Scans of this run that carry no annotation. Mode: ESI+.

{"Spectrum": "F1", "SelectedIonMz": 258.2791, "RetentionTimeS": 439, "mz_values": [71.9680, 112.0063, 129.9918, 133.1007, 135.1164, 147.1133, 151.1159, 175.1626, 192.9346, 194.1445, 214.9131, 240.2960, 256.2629, 258.2783], "intensity_values": [7, 7, 6, 7, 7, 8, 6, 7, 7, 7, 7, 6, 14, 100]}

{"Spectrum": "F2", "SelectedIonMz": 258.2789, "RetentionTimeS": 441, "mz_values": [123.1211, 125.0922, 127.0857, 158.9236, 165.1838, 189.1620, 207.1793, 218.9408, 238.1876, 239.1469, 240.1389, 241.1640, 241.2784, 258.2780], "intensity_values": [6, 7, 5, 7, 6, 5, 5, 7, 6, 5, 7, 5, 10, 100]}

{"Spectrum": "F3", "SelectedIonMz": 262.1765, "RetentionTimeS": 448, "mz_values": [107.9635, 162.9174, 162.9911, 179.1200, 186.0826, 190.0538, 208.1313, 217.9287, 232.9335, 239.0112, 260.2842, 262.1773], "intensity_values": [8, 9, 9, 10, 9, 10, 10, 10, 9, 9, 17, 100]}

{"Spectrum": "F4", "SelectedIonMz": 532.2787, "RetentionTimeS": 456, "mz_values": [128.9522, 192.1059, 221.0333, 226.9506, 354.9605, 395.9189, 462.7914, 472.2609, 473.3579, 474.2547, 475.2521, 529.3069, 529.8088, 532.2795], "intensity_values": [1, 1, 1, 1, 1, 1, 1, 2, 1, 2, 1, 1, 1, 100]}

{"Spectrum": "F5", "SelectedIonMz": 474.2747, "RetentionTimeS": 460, "mz_values": [474.1797, 474.2760], "intensity_values": [1, 100]}

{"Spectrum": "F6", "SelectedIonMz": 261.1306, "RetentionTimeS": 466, "mz_values": [96.0878, 107.9616, 133.0986, 157.0200, 161.0180, 195.0443, 217.8790, 218.9615, 242.0766, 258.2900, 259.0854, 259.1166, 259.2849, 261.1307], "intensity_values": [4, 4, 5, 4, 5, 5, 4, 6, 5, 5, 6, 8, 17, 100]}

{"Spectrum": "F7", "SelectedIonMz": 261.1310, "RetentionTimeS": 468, "mz_values": [106.0633, 108.0546, 113.9186, 117.9580, 147.0023, 194.7830, 200.1047, 210.0913, 219.0990, 239.1468, 258.2787, 259.1116, 259.2832, 261.1305], "intensity_values": [4, 5, 6, 5, 4, 6, 5, 4, 5, 6, 19, 15, 10, 100]}

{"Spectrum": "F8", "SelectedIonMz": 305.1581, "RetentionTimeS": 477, "mz_values": [151.1110, 155.0706, 167.1101, 182.1264, 259.2499, 262.0067, 269.0995, 276.9391, 277.1909, 286.0717, 302.1705, 303.0637, 303.0938, 305.1579], "intensity_values": [6, 8, 7, 8, 6, 6, 7, 6, 8, 6, 6, 7, 7, 100]}

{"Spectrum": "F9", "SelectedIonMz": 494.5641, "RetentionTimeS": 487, "mz_values": [154.0490, 167.2082, 226.9514, 242.2844, 259.8724, 288.9226, 290.9401, 312.8714, 321.3166, 362.1859, 471.7928, 491.2913, 492.3824, 494.5651], "intensity_values": [7, 8, 13, 7, 9, 36, 8, 8, 7, 7, 8, 13, 7, 100]}

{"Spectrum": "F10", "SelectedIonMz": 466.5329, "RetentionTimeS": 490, "mz_values": [103.0332, 161.1340, 184.8953, 226.9580, 301.1716, 327.9213, 330.9194, 341.2300, 409.1900, 440.7039, 463.2671, 463.3019, 463.7800, 466.5339], "intensity_values": [5, 6, 6, 6, 6, 6, 7, 6, 6, 6, 11, 14, 11, 100]}

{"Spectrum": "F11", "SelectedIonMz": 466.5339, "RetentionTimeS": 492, "mz_values": [69.9912, 157.1222, 179.1414, 192.9374, 242.9319, 265.9650, 331.0935, 422.8611, 438.7593, 456.3285, 463.2820, 463.7773, 464.2760, 466.5344], "intensity_values": [5, 4, 5, 4, 4, 4, 4, 5, 5, 4, 11, 11, 4, 100]}

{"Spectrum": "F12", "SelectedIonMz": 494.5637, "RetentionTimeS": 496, "mz_values": [158.9654, 195.1329, 220.9396, 226.9485, 245.0768, 253.2477, 269.0963, 301.1646, 312.1636, 367.2099, 437.2372, 463.7840, 492.7836, 494.5656], "intensity_values": [6, 5, 6, 14, 6, 6, 6, 6, 6, 6, 6, 7, 6, 100]}

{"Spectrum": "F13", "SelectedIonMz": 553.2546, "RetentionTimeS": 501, "mz_values": [199.0958, 220.9320, 226.9437, 418.8842, 419.1815, 420.6784, 441.3196, 445.3131, 465.2069, 512.1147, 533.2852, 549.6846, 551.3573, 553.2588], "intensity_values": [7, 6, 5, 7, 9, 6, 6, 6, 6, 6, 6, 6, 42, 100]}

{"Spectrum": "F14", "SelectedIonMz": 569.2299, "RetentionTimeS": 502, "mz_values": [173.0838, 226.1288, 226.9488, 267.1093, 295.9316, 302.1818, 325.6555, 362.9273, 421.8793, 476.7867, 504.2721, 531.2975, 553.3630, 569.2327], "intensity_values": [9, 8, 22, 7, 7, 7, 7, 14, 7, 9, 7, 10, 7, 100]}

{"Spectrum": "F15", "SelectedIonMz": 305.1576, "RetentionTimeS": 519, "mz_values": [90.9702, 104.9776, 149.0289, 174.1421, 203.0263, 263.2034, 283.1474, 285.2444, 302.1326, 303.0674, 303.1064, 303.1353, 303.1784, 305.1576], "intensity_values": [6, 5, 6, 5, 5, 5, 6, 6, 5, 5, 11, 5, 5, 100]}

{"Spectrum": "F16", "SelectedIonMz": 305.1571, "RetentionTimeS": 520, "mz_values": [130.0849, 175.1469, 235.1501, 239.1560, 270.9868, 303.1414, 305.1571], "intensity_values": [6, 6, 8, 6, 7, 12, 100]}

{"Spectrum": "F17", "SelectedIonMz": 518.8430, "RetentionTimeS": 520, "mz_values": [238.9190, 262.9839, 306.2390, 343.0634, 348.1583, 357.2107, 385.1430, 396.2759, 437.1681, 470.2288, 503.2836, 515.4020, 516.3962, 518.8387], "intensity_values": [95, 72, 69, 61, 62, 75, 64, 86, 62, 67, 62, 62, 100, 75]}

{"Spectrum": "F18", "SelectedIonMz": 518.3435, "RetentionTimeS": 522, "mz_values": [133.0936, 158.9608, 162.9883, 226.2596, 269.8343, 270.3217, 381.2775, 503.3095, 515.3062, 515.3952, 516.3097], "intensity_values": [50, 55, 65, 74, 65, 64, 50, 61, 50, 100, 49]}

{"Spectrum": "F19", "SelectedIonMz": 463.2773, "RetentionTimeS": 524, "mz_values": [134.9393, 146.9081, 187.0368, 206.9472, 232.1323, 260.1738, 288.9065, 295.1986, 313.2126, 341.1528, 397.2550, 422.2093, 452.2940, 463.2733], "intensity_values": [18, 19, 20, 24, 22, 18, 20, 21, 30, 22, 21, 18, 23, 100]}

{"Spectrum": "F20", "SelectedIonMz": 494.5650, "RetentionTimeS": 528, "mz_values": [125.0613, 200.1333, 226.9456, 265.9590, 288.9223, 288.9512, 322.9031, 337.9265, 380.9916, 395.2277, 437.2400, 453.3201, 463.7757, 494.5670], "intensity_values": [11, 6, 12, 6, 11, 8, 7, 8, 8, 7, 10, 6, 7, 100]}

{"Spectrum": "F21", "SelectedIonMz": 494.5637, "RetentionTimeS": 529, "mz_values": [170.1500, 195.0363, 226.9527, 270.3130, 288.9213, 289.9196, 329.1379, 350.8306, 364.7515, 462.7761, 464.2715, 480.9198, 492.2021, 494.5664], "intensity_values": [5, 5, 6, 5, 6, 8, 4, 7, 5, 6, 5, 5, 6, 100]}

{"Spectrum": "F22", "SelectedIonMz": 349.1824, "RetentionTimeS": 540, "mz_values": [91.1143, 116.8599, 141.9259, 149.0212, 173.0796, 242.8784, 246.8616, 280.8839, 281.9004, 306.2172, 307.1582, 347.1731, 347.3407, 349.1826], "intensity_values": [8, 8, 8, 9, 8, 8, 9, 7, 11, 7, 8, 11, 8, 100]}

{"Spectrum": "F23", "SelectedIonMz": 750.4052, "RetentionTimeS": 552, "mz_values": [226.9521, 386.1480, 522.5983, 577.4966, 606.0992, 653.3354, 695.3591, 709.3797, 710.3857, 711.3776, 711.7363, 712.3810, 748.4244, 750.4034], "intensity_values": [7, 4, 4, 4, 4, 5, 5, 100, 58, 63, 4, 29, 4, 9]}

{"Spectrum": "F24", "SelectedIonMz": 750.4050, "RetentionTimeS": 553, "mz_values": [189.0891, 226.9511, 405.0117, 498.9039, 501.1157, 574.2505, 592.7955, 693.3501, 695.3424, 709.3793, 710.3845, 711.3779, 712.3788, 712.9513], "intensity_values": [6, 7, 7, 7, 6, 7, 7, 14, 9, 100, 48, 59, 30, 6]}

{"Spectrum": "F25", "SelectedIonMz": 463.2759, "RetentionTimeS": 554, "mz_values": [90.9740, 150.0657, 155.1376, 160.9344, 171.0645, 192.9456, 238.9066, 242.2900, 250.9252, 337.1503, 347.1598, 377.1852, 393.2072, 460.2905], "intensity_values": [86, 63, 77, 100, 98, 93, 72, 72, 74, 61, 91, 77, 70, 91]}

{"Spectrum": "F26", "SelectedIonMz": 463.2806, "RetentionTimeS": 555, "mz_values": [155.1446, 165.0911, 271.1433, 335.1244, 385.0677, 387.7241, 391.3300, 393.2014, 394.2054, 397.0754, 397.2341, 453.4829, 461.2892, 463.2773], "intensity_values": [55, 29, 29, 29, 28, 27, 26, 47, 44, 29, 27, 29, 29, 100]}

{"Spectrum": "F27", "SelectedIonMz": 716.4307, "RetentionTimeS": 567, "mz_values": [131.0491, 185.0794, 226.9445, 353.7920, 388.8485, 432.2270, 442.8785, 443.9311, 491.7947, 562.3729, 706.4513, 713.4269, 714.4423, 716.4258], "intensity_values": [7, 6, 17, 7, 6, 5, 5, 6, 6, 6, 7, 10, 6, 100]}

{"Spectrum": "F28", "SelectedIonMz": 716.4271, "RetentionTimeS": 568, "mz_values": [115.0642, 130.0053, 158.9652, 175.1362, 378.9147, 430.9245, 432.2188, 442.8654, 460.2195, 461.2240, 508.6687, 526.0422, 686.4921, 716.4249], "intensity_values": [1, 2, 2, 2, 1, 2, 2, 2, 2, 2, 2, 2, 1, 100]}

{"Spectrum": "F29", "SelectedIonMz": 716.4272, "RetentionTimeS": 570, "mz_values": [158.9635, 193.0285, 226.9536, 296.9347, 424.2522, 424.9043, 425.2366, 431.9113, 435.2224, 446.8627, 462.2086, 712.4464, 713.1053, 716.4255], "intensity_values": [15, 7, 14, 6, 7, 6, 6, 6, 7, 7, 6, 10, 7, 100]}

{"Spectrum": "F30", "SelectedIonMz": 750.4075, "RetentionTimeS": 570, "mz_values": [158.9625, 163.0698, 186.0825, 305.2122, 577.5148, 653.3016, 693.3452, 709.3782, 710.3789, 711.3816, 712.3856, 730.4072, 748.4131, 750.4141], "intensity_values": [5, 5, 5, 7, 5, 5, 7, 100, 56, 57, 17, 6, 29, 8]}

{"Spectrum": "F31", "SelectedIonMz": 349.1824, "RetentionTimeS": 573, "mz_values": [113.0599, 271.2425, 326.9923, 330.0947, 347.1733, 347.2384, 349.1840], "intensity_values": [8, 6, 6, 7, 15, 6, 100]}

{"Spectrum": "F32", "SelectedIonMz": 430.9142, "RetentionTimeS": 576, "mz_values": [142.9952, 158.9643, 226.9512, 320.8703, 362.6817, 382.8223, 397.7307, 415.2487, 428.2339, 428.7282, 429.1699, 429.2028, 429.2919, 429.3215], "intensity_values": [8, 15, 100, 9, 8, 8, 9, 16, 8, 8, 9, 11, 8, 25]}

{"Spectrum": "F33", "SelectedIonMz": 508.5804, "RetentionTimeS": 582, "mz_values": [170.0921, 215.0907, 227.0656, 256.2988, 280.8842, 288.1115, 289.6845, 314.8061, 381.1880, 437.2422, 476.2937, 505.2715, 506.2366, 508.5815], "intensity_values": [9, 10, 8, 9, 10, 8, 10, 10, 10, 9, 8, 9, 12, 100]}

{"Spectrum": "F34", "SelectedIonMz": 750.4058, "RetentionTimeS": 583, "mz_values": [200.9487, 226.9476, 693.3534, 694.3474, 709.3788, 710.3839, 711.3801, 712.3802, 713.3895, 746.4318, 746.8448], "intensity_values": [3, 2, 4, 4, 100, 44, 46, 22, 3, 2, 2]}

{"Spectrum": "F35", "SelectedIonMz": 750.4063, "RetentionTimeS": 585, "mz_values": [226.9514, 693.3542, 695.3500, 696.3518, 709.3819, 709.5008, 710.3870, 711.3798, 712.3827, 713.3931, 746.8504, 747.4236, 747.8591, 750.4104], "intensity_values": [5, 3, 4, 3, 100, 2, 45, 58, 19, 6, 3, 3, 3, 7]}

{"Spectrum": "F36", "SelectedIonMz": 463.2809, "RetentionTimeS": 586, "mz_values": [141.1628, 149.0413, 203.0182, 226.9530, 247.1600, 262.9198, 290.1227, 327.2375, 331.1772, 347.1717, 359.2152, 382.2198, 414.7838, 460.7935], "intensity_values": [71, 64, 64, 100, 74, 55, 64, 74, 70, 64, 75, 59, 59, 68]}

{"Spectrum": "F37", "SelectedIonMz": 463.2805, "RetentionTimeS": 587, "mz_values": [135.0018, 156.0761, 173.0173, 226.9514, 242.2823, 273.0877, 292.3231, 329.2382, 382.2504, 422.8395, 457.2599, 461.2007, 461.2774, 463.2780], "intensity_values": [43, 46, 40, 59, 51, 45, 39, 44, 58, 40, 51, 39, 79, 100]}

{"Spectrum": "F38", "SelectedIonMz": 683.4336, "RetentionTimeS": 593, "mz_values": [226.9445, 230.9236, 278.2088, 301.2160, 306.8970, 345.0340, 387.2308, 414.8674, 462.3845, 526.4252, 573.8420, 613.3460, 615.3685, 683.4316], "intensity_values": [8, 8, 8, 8, 8, 8, 8, 9, 9, 8, 8, 9, 8, 100]}

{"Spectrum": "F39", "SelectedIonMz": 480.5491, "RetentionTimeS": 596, "mz_values": [123.1168, 158.9563, 209.1435, 243.2859, 256.2979, 312.3365, 412.0440, 413.2691, 423.3148, 477.2947, 478.2329, 478.2909, 478.5129, 480.5488], "intensity_values": [3, 3, 3, 4, 3, 3, 3, 4, 3, 3, 6, 3, 4, 100]}

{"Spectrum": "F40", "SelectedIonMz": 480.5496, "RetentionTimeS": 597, "mz_values": [177.1161, 223.2049, 265.9569, 270.3321, 306.9326, 364.8153, 441.3008, 444.8040, 448.2695, 471.0147, 477.1707, 478.2313, 478.2845, 480.5497], "intensity_values": [3, 3, 3, 3, 3, 3, 3, 3, 3, 3, 3, 6, 4, 100]}

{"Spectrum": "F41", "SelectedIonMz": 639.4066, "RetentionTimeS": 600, "mz_values": [138.0944, 158.9620, 187.0497, 254.9030, 255.2321, 301.1725, 376.1936, 432.9117, 437.1416, 519.6017, 553.2943, 569.3090, 598.3405, 639.4044], "intensity_values": [10, 8, 9, 8, 10, 8, 8, 8, 8, 9, 13, 21, 8, 100]}

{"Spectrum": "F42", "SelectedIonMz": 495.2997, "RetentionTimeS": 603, "mz_values": [158.9610, 226.9508, 288.9197, 349.1465, 362.9262, 463.2704, 483.5887, 492.2966, 492.5528, 493.2279, 493.2745, 493.3106, 493.5495, 495.2992], "intensity_values": [7, 15, 3, 2, 6, 3, 2, 5, 5, 3, 2, 3, 4, 100]}

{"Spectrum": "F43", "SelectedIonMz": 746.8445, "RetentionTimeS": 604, "mz_values": [271.0827, 272.0777, 359.9201, 413.2652, 442.8818, 568.0505, 653.3196, 693.3404, 694.3563, 709.2150, 709.3811, 710.3835, 711.3779, 721.5007], "intensity_values": [9, 5, 3, 5, 4, 4, 4, 7, 3, 3, 100, 38, 21, 3]}

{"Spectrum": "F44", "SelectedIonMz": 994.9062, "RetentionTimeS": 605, "mz_values": [158.9589, 226.9534, 242.9136, 301.2102, 456.8777, 473.3130, 495.3100, 518.3820, 522.5962, 522.7222, 523.6013, 524.6004, 794.7983, 994.9128], "intensity_values": [3, 5, 3, 3, 3, 3, 6, 8, 100, 3, 47, 14, 3, 9]}

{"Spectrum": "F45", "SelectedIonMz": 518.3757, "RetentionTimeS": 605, "mz_values": [249.0683, 270.3128, 305.1287, 306.1326, 361.1946, 362.1995, 417.2527, 418.2632, 451.3760, 452.3859, 453.3890, 473.3174, 474.3209, 518.3755], "intensity_values": [13, 13, 41, 23, 83, 23, 25, 15, 47, 14, 17, 100, 35, 28]}

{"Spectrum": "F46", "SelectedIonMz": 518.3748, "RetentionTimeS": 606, "mz_values": [147.1158, 184.8846, 226.9475, 256.9640, 262.1874, 361.1931, 417.2409, 418.2643, 451.3773, 452.3835, 473.3141, 474.3259, 475.3440, 485.2976], "intensity_values": [24, 19, 19, 19, 20, 59, 33, 27, 100, 34, 83, 43, 26, 20]}

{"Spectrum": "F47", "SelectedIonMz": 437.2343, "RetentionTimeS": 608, "mz_values": [173.0807, 184.8923, 234.8902, 236.9843, 249.1498, 296.8622, 301.1640, 305.1282, 321.1550, 371.0560, 374.2602, 390.9562, 435.3568, 437.2362], "intensity_values": [10, 7, 7, 6, 6, 9, 8, 6, 7, 7, 7, 7, 7, 100]}

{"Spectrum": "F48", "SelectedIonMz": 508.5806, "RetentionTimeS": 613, "mz_values": [104.9697, 142.0831, 151.0355, 200.8885, 255.2858, 256.2566, 284.3011, 284.3347, 306.8954, 321.2277, 326.1691, 445.8840, 506.5567, 508.5801], "intensity_values": [5, 4, 4, 5, 4, 5, 5, 4, 5, 4, 4, 5, 6, 100]}

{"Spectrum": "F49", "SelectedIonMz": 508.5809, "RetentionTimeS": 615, "mz_values": [184.8900, 226.9495, 254.2910, 270.3128, 306.8976, 308.8987, 434.2435, 441.2181, 442.8835, 483.7992, 492.5474, 497.0078, 506.2572, 508.5822], "intensity_values": [12, 14, 6, 6, 21, 9, 6, 6, 8, 8, 7, 7, 7, 100]}

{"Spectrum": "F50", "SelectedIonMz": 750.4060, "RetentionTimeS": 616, "mz_values": [158.9636, 226.9519, 387.2101, 683.4191, 693.3477, 709.3768, 710.3814, 711.3768, 712.3787, 713.3811, 746.8320, 747.8395, 748.4575, 750.3984], "intensity_values": [4, 3, 3, 2, 2, 100, 51, 46, 25, 6, 4, 5, 2, 6]}

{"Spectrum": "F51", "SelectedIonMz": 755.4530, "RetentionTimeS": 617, "mz_values": [226.9491, 285.3007, 420.8965, 462.8720, 621.7979, 626.4966, 696.3624, 709.3769, 710.3782, 710.9900, 711.3794, 712.3790, 713.3815, 755.4532], "intensity_values": [19, 8, 9, 9, 8, 9, 8, 8, 41, 8, 100, 68, 22, 26]}

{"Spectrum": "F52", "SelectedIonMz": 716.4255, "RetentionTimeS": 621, "mz_values": [164.0675, 204.0625, 226.9491, 237.1562, 314.8416, 318.8590, 430.9110, 460.2178, 498.9010, 498.9658, 524.8104, 574.2954, 713.4443, 716.4229], "intensity_values": [7, 4, 7, 4, 4, 4, 6, 4, 4, 4, 4, 4, 4, 100]}

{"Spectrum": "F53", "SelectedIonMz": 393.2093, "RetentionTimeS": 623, "mz_values": [149.0207, 184.8897, 189.0835, 197.9789, 199.1652, 259.1280, 289.1633, 325.0512, 330.8467, 334.3165, 346.7814, 390.2502, 391.1964, 393.2083], "intensity_values": [8, 9, 8, 7, 7, 9, 9, 9, 8, 9, 8, 10, 7, 100]}

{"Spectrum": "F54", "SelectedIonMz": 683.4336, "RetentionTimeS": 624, "mz_values": [79.1012, 110.0643, 147.0674, 297.1303, 320.8668, 324.9833, 353.8218, 379.0234, 383.2391, 430.9151, 497.8687, 613.3229, 681.6254, 683.4313], "intensity_values": [9, 10, 9, 8, 8, 9, 8, 9, 9, 13, 10, 10, 9, 100]}

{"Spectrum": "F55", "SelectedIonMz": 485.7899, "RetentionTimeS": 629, "mz_values": [226.9796, 231.0062, 352.8988, 395.2316, 411.7335, 418.7985, 441.2953, 442.2990, 468.3845, 477.3474, 482.5563, 483.2729, 483.5405, 485.7926], "intensity_values": [26, 28, 34, 25, 27, 25, 67, 52, 27, 27, 51, 49, 38, 100]}

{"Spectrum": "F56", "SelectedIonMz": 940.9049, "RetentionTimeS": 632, "mz_values": [129.9851, 158.9621, 177.8227, 223.1247, 226.9525, 236.9085, 265.9599, 363.9394, 376.7838, 407.0977, 522.5953, 523.5992, 524.6031, 611.0676], "intensity_values": [6, 7, 4, 4, 17, 4, 5, 4, 5, 4, 100, 40, 6, 4]}

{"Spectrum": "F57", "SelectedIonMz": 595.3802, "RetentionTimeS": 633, "mz_values": [157.0846, 157.9914, 184.8860, 226.9441, 252.8797, 303.9271, 351.9898, 362.9212, 429.1405, 441.3224, 469.2386, 527.7923, 548.2653, 595.3804], "intensity_values": [14, 10, 16, 10, 33, 10, 12, 11, 11, 11, 10, 11, 10, 100]}

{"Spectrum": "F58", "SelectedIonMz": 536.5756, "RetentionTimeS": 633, "mz_values": [123.0923, 200.9501, 226.9507, 245.0800, 265.9601, 270.3148, 294.9319, 447.7888, 453.7863, 469.2656, 481.2566, 534.2360, 534.5718, 536.5746], "intensity_values": [9, 9, 11, 9, 20, 9, 10, 10, 13, 10, 11, 10, 16, 100]}

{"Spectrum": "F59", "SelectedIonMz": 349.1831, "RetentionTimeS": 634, "mz_values": [128.0251, 128.9636, 158.9686, 221.0305, 231.0963, 285.1233, 304.7257, 318.1737, 320.3073, 344.3879, 347.1294, 347.1698, 347.2547, 349.1840], "intensity_values": [6, 7, 6, 7, 7, 6, 6, 7, 5, 7, 4, 12, 6, 100]}

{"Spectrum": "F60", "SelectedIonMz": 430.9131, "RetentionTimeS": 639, "mz_values": [133.0857, 158.9644, 174.0107, 226.9509, 227.9516, 252.8741, 294.9378, 362.9307, 428.2392, 428.3003, 428.7404, 429.1533, 429.2770, 429.3117], "intensity_values": [5, 19, 4, 100, 11, 5, 6, 7, 6, 5, 4, 6, 6, 9]}

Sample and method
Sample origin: Cyanobacteria
Mass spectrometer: maXis
Preparation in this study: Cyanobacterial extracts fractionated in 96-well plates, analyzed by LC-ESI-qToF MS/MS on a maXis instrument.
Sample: method: LC-ESI-qToF MS/MS, maXis
Study: Cyanobacteria
Accession: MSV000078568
